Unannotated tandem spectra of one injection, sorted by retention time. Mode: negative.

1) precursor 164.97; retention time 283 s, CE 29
# Ion m/z | rel. int.
59.74 | 73
60.79 | 67
73.70 | 259
74.77 | 155
75.78 | 77
83.84 | 66
86.75 | 200
92.82 | 144
99.85 | 130
100.81 | 214
101.85 | 155
102.84 | 46
105.99 | 57
117.84 | 74
118.76 | 68
119.72 | 47
120.75 | 324
131.96 | 90
132.90 | 459
134.02 | 58
134.92 | 93
135.81 | 235
136.93 | 999
146.94 | 451
148.09 | 73
148.99 | 839
149.90 | 69
164.84 | 365

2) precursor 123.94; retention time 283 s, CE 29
# Ion m/z | rel. int.
59.76 | 93
60.83 | 53
61.81 | 999
79.66 | 847
90.79 | 64
91.80 | 95
104.17 | 78
104.94 | 214
105.87 | 43
123.92 | 787

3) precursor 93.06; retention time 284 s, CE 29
# Ion m/z | rel. int.
61.95 | 1
73.88 | 8
92.74 | 999

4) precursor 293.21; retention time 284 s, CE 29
# Ion m/z | rel. int.
221.08 | 376
235.96 | 999

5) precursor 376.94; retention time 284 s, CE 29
# Ion m/z | rel. int.
293.08 | 999
314.99 | 344
358.82 | 47

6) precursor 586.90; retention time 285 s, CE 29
# Ion m/z | rel. int.
221.03 | 230
236.09 | 364
293.09 | 999

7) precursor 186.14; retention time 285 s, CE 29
# Ion m/z | rel. int.
88.73 | 73
89.99 | 77
90.84 | 204
91.74 | 217
92.76 | 178
109.85 | 45
115.84 | 140
116.83 | 100
121.76 | 113
122.83 | 136
123.96 | 454
124.94 | 196
133.74 | 41
134.96 | 98
135.91 | 119
140.96 | 221
146.02 | 139
146.92 | 342
147.94 | 506
148.99 | 147
153.79 | 51
154.98 | 67
155.86 | 53
164.84 | 45
165.85 | 377
166.92 | 999
167.95 | 531
186.28 | 63

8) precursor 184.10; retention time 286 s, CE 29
# Ion m/z | rel. int.
68.78 | 155
88.76 | 557
89.75 | 250
90.72 | 218
91.81 | 129
92.72 | 154
110.74 | 70
114.71 | 88
115.93 | 120
119.48 | 78
120.87 | 283
122.85 | 88
123.95 | 112
132.90 | 124
133.77 | 77
138.99 | 233
139.99 | 137
140.86 | 162
144.84 | 126
145.86 | 399
146.96 | 190
147.89 | 71
153.93 | 114
154.94 | 116
163.89 | 85
164.89 | 633
165.85 | 999
170.97 | 124

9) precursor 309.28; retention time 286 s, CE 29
# Ion m/z | rel. int.
226.97 | 72
291.15 | 999
292.10 | 147

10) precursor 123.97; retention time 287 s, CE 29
# Ion m/z | rel. int.
59.69 | 66
60.92 | 103
61.71 | 999
79.22 | 303
79.87 | 605
90.70 | 134
103.88 | 100
104.91 | 205
123.92 | 949

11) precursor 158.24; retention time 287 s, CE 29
# Ion m/z | rel. int.
111.75 | 11
112.82 | 15
114.74 | 43
128.86 | 8
140.90 | 5
158.04 | 999

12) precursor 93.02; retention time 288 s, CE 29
# Ion m/z | rel. int.
59.93 | 2
60.91 | 6
61.96 | 2
92.76 | 999

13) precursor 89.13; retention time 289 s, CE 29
# Ion m/z | rel. int.
87.87 | 113
88.76 | 999

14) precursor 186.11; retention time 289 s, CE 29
# Ion m/z | rel. int.
90.02 | 129
90.83 | 170
91.72 | 297
92.89 | 233
93.78 | 48
110.81 | 79
114.98 | 55
116.05 | 195
116.90 | 166
121.86 | 135
122.76 | 175
123.90 | 461
124.96 | 307
134.03 | 56
134.95 | 77
141.00 | 185
142.16 | 95
145.72 | 118
146.91 | 388
147.98 | 523
148.90 | 123
153.04 | 53
153.94 | 86
154.95 | 97
164.99 | 75
165.84 | 414
166.89 | 999
167.83 | 629

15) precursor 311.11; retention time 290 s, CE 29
# Ion m/z | rel. int.
171.12 | 81
293.16 | 999

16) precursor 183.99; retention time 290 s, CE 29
# Ion m/z | rel. int.
68.81 | 108
88.83 | 750
89.78 | 172
90.83 | 159
91.79 | 274
92.73 | 162
114.91 | 113
115.84 | 119
119.89 | 246
120.83 | 223
123.02 | 166
123.85 | 141
127.84 | 73
132.12 | 147
133.06 | 127
138.83 | 269
139.83 | 269
140.97 | 180
144.90 | 147
145.98 | 378
146.91 | 379
153.04 | 78
153.98 | 90
155.04 | 104
163.89 | 165
164.86 | 722
165.90 | 999
170.91 | 168

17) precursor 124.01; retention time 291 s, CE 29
# Ion m/z | rel. int.
61.76 | 999
79.11 | 160
79.80 | 766
90.80 | 159
91.60 | 43
95.92 | 50
104.04 | 59
104.93 | 189
123.77 | 966

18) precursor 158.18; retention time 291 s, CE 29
# Ion m/z | rel. int.
111.94 | 9
112.92 | 11
113.90 | 8
114.85 | 30
128.89 | 11
158.03 | 999

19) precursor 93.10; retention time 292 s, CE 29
# Ion m/z | rel. int.
59.92 | 1
62.95 | 1
92.72 | 999

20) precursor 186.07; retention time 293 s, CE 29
# Ion m/z | rel. int.
88.98 | 44
89.95 | 121
90.78 | 119
91.92 | 206
92.86 | 182
93.85 | 45
103.88 | 72
111.85 | 65
115.77 | 135
116.87 | 102
120.75 | 73
121.84 | 173
122.99 | 139
123.94 | 375
124.92 | 225
135.00 | 103
135.76 | 49
140.92 | 140
145.97 | 119
146.88 | 389
147.97 | 540
149.08 | 114
153.94 | 84
154.96 | 146
164.99 | 48
165.89 | 407
166.84 | 999
167.95 | 559

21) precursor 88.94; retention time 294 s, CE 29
# Ion m/z | rel. int.
87.97 | 247
88.82 | 999

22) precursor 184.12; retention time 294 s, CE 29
# Ion m/z | rel. int.
68.74 | 93
88.80 | 609
89.76 | 147
90.91 | 212
91.87 | 141
110.82 | 87
115.01 | 184
115.98 | 115
120.03 | 165
120.87 | 267
121.87 | 87
122.81 | 112
123.83 | 143
132.94 | 201
134.02 | 164
134.84 | 96
139.03 | 163
139.91 | 197
140.83 | 175
145.69 | 527
146.76 | 336
147.85 | 133
152.85 | 105
153.98 | 132
164.17 | 153
164.96 | 707
166.02 | 999
170.85 | 72

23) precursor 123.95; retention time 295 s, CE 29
# Ion m/z | rel. int.
59.88 | 82
61.66 | 999
79.60 | 771
90.69 | 135
103.90 | 93
104.90 | 264
123.90 | 883

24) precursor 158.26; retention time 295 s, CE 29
# Ion m/z | rel. int.
111.67 | 12
112.93 | 13
114.78 | 52
128.91 | 6
138.84 | 8
158.11 | 999

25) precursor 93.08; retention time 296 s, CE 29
# Ion m/z | rel. int.
60.02 | 4
60.98 | 5
72.90 | 7
92.80 | 999

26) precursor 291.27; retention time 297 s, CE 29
# Ion m/z | rel. int.
98.75 | 43
100.87 | 228
112.90 | 99
142.84 | 47
159.02 | 118
160.99 | 999

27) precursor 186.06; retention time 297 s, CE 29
# Ion m/z | rel. int.
89.85 | 86
90.73 | 200
91.81 | 252
92.85 | 189
93.88 | 45
110.56 | 77
114.90 | 66
115.91 | 125
116.84 | 124
122.04 | 107
123.00 | 109
123.94 | 385
125.03 | 196
134.89 | 85
135.79 | 56
139.86 | 73
140.88 | 151
145.88 | 129
146.93 | 369
147.99 | 440
149.02 | 111
153.92 | 92
154.77 | 57
156.06 | 47
165.84 | 448
167.00 | 999
167.94 | 491

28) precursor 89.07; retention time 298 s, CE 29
# Ion m/z | rel. int.
70.91 | 4
74.92 | 1
88.82 | 999

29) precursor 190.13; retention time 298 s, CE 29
# Ion m/z | rel. int.
189.37 | 175
190.10 | 999

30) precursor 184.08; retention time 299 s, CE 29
# Ion m/z | rel. int.
88.85 | 844
90.79 | 180
91.83 | 208
92.86 | 198
110.94 | 113
115.98 | 159
120.06 | 127
120.98 | 247
122.94 | 279
131.82 | 194
132.69 | 132
134.96 | 115
138.89 | 268
139.89 | 416
141.03 | 296
145.44 | 159
146.24 | 284
147.08 | 209
147.80 | 107
152.72 | 156
153.82 | 193
154.91 | 198
155.95 | 152
163.93 | 171
164.92 | 870
166.08 | 999
170.84 | 309
183.98 | 95

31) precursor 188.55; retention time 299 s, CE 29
# Ion m/z | rel. int.
82.97 | 2
116.86 | 2
124.86 | 5
125.96 | 14
126.92 | 3
128.09 | 4
128.87 | 2
137.90 | 4
139.06 | 7
143.89 | 16
144.78 | 35
147.19 | 6
149.10 | 2
152.00 | 2
156.00 | 4
157.05 | 5
157.87 | 3
160.99 | 6
162.79 | 24
169.00 | 43
169.83 | 6
170.96 | 11
188.43 | 999

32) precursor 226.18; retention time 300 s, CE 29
# Ion m/z | rel. int.
181.16 | 115
198.16 | 310
208.06 | 999
209.04 | 978
210.04 | 102

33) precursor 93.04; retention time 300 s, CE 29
# Ion m/z | rel. int.
91.91 | 52
92.80 | 999

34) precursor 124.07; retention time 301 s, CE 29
# Ion m/z | rel. int.
59.73 | 62
61.76 | 906
79.59 | 937
90.91 | 180
103.90 | 59
104.92 | 224
105.97 | 75
123.79 | 999

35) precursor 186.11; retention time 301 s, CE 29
# Ion m/z | rel. int.
72.77 | 60
89.82 | 107
90.68 | 146
91.82 | 228
92.86 | 222
102.93 | 42
114.82 | 40
115.93 | 153
116.87 | 111
122.00 | 123
122.97 | 92
123.98 | 330
124.98 | 205
134.66 | 87
135.85 | 55
140.89 | 78
145.86 | 140
147.01 | 286
148.01 | 350
148.94 | 132
153.88 | 63
154.86 | 63
164.96 | 44
165.94 | 348
166.97 | 999
168.01 | 440
186.02 | 85

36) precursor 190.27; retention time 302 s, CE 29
# Ion m/z | rel. int.
126.03 | 7
144.94 | 9
145.95 | 12
146.90 | 16
162.88 | 22
171.16 | 17
173.13 | 60
175.08 | 6
176.94 | 5
190.12 | 999

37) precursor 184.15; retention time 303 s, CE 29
# Ion m/z | rel. int.
88.74 | 485
89.80 | 92
90.85 | 238
91.72 | 93
92.87 | 124
114.84 | 189
115.83 | 161
119.75 | 95
120.90 | 259
121.95 | 81
122.89 | 94
123.97 | 116
131.80 | 123
132.82 | 158
134.73 | 100
138.97 | 277
139.84 | 150
140.97 | 200
145.04 | 114
145.97 | 499
146.98 | 304
152.99 | 147
153.89 | 189
154.93 | 91
164.14 | 197
164.91 | 676
165.88 | 999
166.98 | 197

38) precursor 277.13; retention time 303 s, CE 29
# Ion m/z | rel. int.
106.81 | 59
120.76 | 146
126.99 | 383
128.07 | 64
133.84 | 749
134.92 | 287
146.96 | 118
205.09 | 175
232.94 | 999
234.10 | 184

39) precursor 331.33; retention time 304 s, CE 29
# Ion m/z | rel. int.
313.21 | 999
314.26 | 233
331.27 | 250

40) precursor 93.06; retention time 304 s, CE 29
# Ion m/z | rel. int.
72.93 | 5
73.91 | 10
92.81 | 999

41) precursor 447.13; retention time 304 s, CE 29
# Ion m/z | rel. int.
148.88 | 93
158.75 | 53
178.83 | 27
241.06 | 18
267.10 | 17
347.09 | 100
348.06 | 16
417.08 | 244
418.32 | 68
432.21 | 41
447.20 | 999

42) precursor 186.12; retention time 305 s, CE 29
# Ion m/z | rel. int.
88.78 | 82
89.86 | 111
90.75 | 201
91.74 | 261
92.91 | 284
110.65 | 96
114.80 | 54
115.94 | 202
116.88 | 144
122.08 | 225
123.00 | 271
123.87 | 452
124.98 | 240
134.01 | 54
134.84 | 107
135.82 | 118
140.08 | 57
141.02 | 134
145.99 | 114
146.92 | 447
147.94 | 407
148.96 | 114
153.86 | 70
154.94 | 87
165.96 | 429
166.95 | 999
167.98 | 571
186.04 | 141

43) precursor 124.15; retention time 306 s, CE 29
# Ion m/z | rel. int.
59.75 | 74
61.73 | 930
79.53 | 913
80.91 | 47
90.75 | 214
91.81 | 43
92.74 | 54
96.80 | 39
104.05 | 71
104.91 | 244
123.85 | 999

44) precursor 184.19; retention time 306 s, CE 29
# Ion m/z | rel. int.
88.88 | 435
89.90 | 152
90.80 | 138
91.85 | 139
92.92 | 140
102.87 | 62
114.81 | 102
115.95 | 103
119.82 | 160
120.81 | 140
122.93 | 64
123.94 | 97
131.78 | 64
133.78 | 64
138.90 | 254
139.93 | 134
141.02 | 129
144.93 | 141
145.92 | 272
146.93 | 292
147.98 | 99
152.99 | 63
154.86 | 68
156.03 | 60
163.99 | 60
165.02 | 532
165.97 | 999
167.12 | 73

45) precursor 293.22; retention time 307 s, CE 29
# Ion m/z | rel. int.
171.07 | 236
185.13 | 65
275.13 | 999

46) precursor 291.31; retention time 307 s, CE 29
# Ion m/z | rel. int.
124.98 | 75
171.03 | 115
185.05 | 999
185.97 | 87
193.05 | 58
197.06 | 153
209.05 | 59
247.15 | 232
248.16 | 42
272.63 | 94
273.25 | 480
274.23 | 101
275.20 | 43
289.13 | 82

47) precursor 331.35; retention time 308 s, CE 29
# Ion m/z | rel. int.
313.24 | 999
314.24 | 239
331.33 | 281

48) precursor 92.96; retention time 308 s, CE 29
# Ion m/z | rel. int.
72.89 | 3
92.73 | 999

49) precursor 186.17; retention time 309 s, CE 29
# Ion m/z | rel. int.
88.80 | 80
89.91 | 67
90.92 | 176
91.94 | 239
92.90 | 174
103.86 | 52
110.60 | 57
111.65 | 45
115.95 | 171
117.03 | 94
121.94 | 122
122.93 | 103
123.94 | 487
124.94 | 208
134.86 | 80
135.94 | 52
140.97 | 150
145.87 | 112
146.95 | 389
148.03 | 382
149.02 | 122
153.93 | 80
154.94 | 85
165.93 | 294
166.99 | 999
168.03 | 540
169.07 | 52
186.03 | 168

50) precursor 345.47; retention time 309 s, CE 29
# Ion m/z | rel. int.
313.29 | 999
314.34 | 257
331.27 | 305
332.28 | 78

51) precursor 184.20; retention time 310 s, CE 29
# Ion m/z | rel. int.
68.83 | 54
88.88 | 325
89.83 | 84
90.83 | 129
91.88 | 181
92.77 | 87
114.92 | 80
115.86 | 146
120.73 | 231
121.89 | 94
123.03 | 109
123.87 | 166
132.11 | 74
133.05 | 79
133.95 | 58
138.95 | 159
139.82 | 137
140.95 | 127
144.71 | 89
145.91 | 337
146.84 | 215
147.82 | 77
151.00 | 54
152.86 | 72
153.97 | 79
164.08 | 83
164.81 | 412
165.88 | 999

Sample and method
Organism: Nicotiana tabacum
Run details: strain: White Burley; method: LC-MS negative ion mode, Thermo LTQ; material: leaf
Project: M-CMV infected Nicotiana tabacum
Repository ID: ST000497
